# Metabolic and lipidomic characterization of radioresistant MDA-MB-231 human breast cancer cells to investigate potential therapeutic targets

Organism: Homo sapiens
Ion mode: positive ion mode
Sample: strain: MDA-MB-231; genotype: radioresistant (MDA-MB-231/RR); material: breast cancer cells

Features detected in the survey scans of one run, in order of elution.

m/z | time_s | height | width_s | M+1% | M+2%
1031.1 | 47 | 2.0e4 | 1 | 71 | -
522.3 | 47 | 2.0e4 | 5 | - | -
1054.7 | 47 | 1.8e4 | 1 | - | -
643.3 | 47 | 1.7e4 | 1 | - | -
777.8 | 47 | 1.6e4 | 4 | - | -
721.3 | 48 | 2.9e4 | 6 | - | -
810.2 | 48 | 2.6e4 | 8 | - | -
792.4 | 48 | 2.6e4 | 8 | - | -
797.2 | 48 | 2.2e4 | 9 | - | -
774.0 | 48 | 2.1e4 | 4 | - | -
668.1 | 48 | 2.0e4 | 3 | - | -
945.4 | 48 | 1.9e4 | 1 | - | -
1167.9 | 48 | 1.6e4 | 3 | - | -
846.3 | 48 | 1.6e4 | 2 | - | -
1016.0 | 48 | 1.6e4 | 2 | - | -
845.4 | 48 | 1.6e4 | 2 | - | -
611.4 | 48 | 3.6e4 | 2 | - | -
508.6 | 48 | 3.2e4 | 5 | - | -
984.5 | 48 | 2.7e4 | 5 | - | -
706.5 | 48 | 2.7e4 | 10 | - | -
799.4 | 48 | 2.6e4 | 7 | - | -
918.1 | 48 | 2.4e4 | 2 | - | -
772.8 | 48 | 2.4e4 | 10 | - | -
1034.6 | 48 | 2.3e4 | 2 | - | -
794.8 | 48 | 2.3e4 | 3 | - | -
616.7 | 48 | 2.1e4 | 2 | - | -
600.9 | 48 | 2.1e4 | 2 | - | -
747.9 | 48 | 1.9e4 | 2 | - | -
769.5 | 48 | 1.8e4 | 4 | - | -
719.6 | 48 | 1.7e4 | 2 | - | -
1073.5 | 48 | 1.7e4 | 1 | - | -
576.8 | 48 | 3.5e4 | 13 | - | -
595.9 | 48 | 3.1e4 | 15 | - | -
703.5 | 48 | 3.0e4 | 10 | - | -
626.4 | 48 | 3.0e4 | 9 | - | -
686.1 | 48 | 2.7e4 | 8 | - | -
822.2 | 48 | 2.7e4 | 8 | - | -
580.7 | 48 | 2.4e4 | 3 | - | -
579.8 | 48 | 2.3e4 | 5 | - | -
630.8 | 48 | 2.1e4 | 7 | - | -
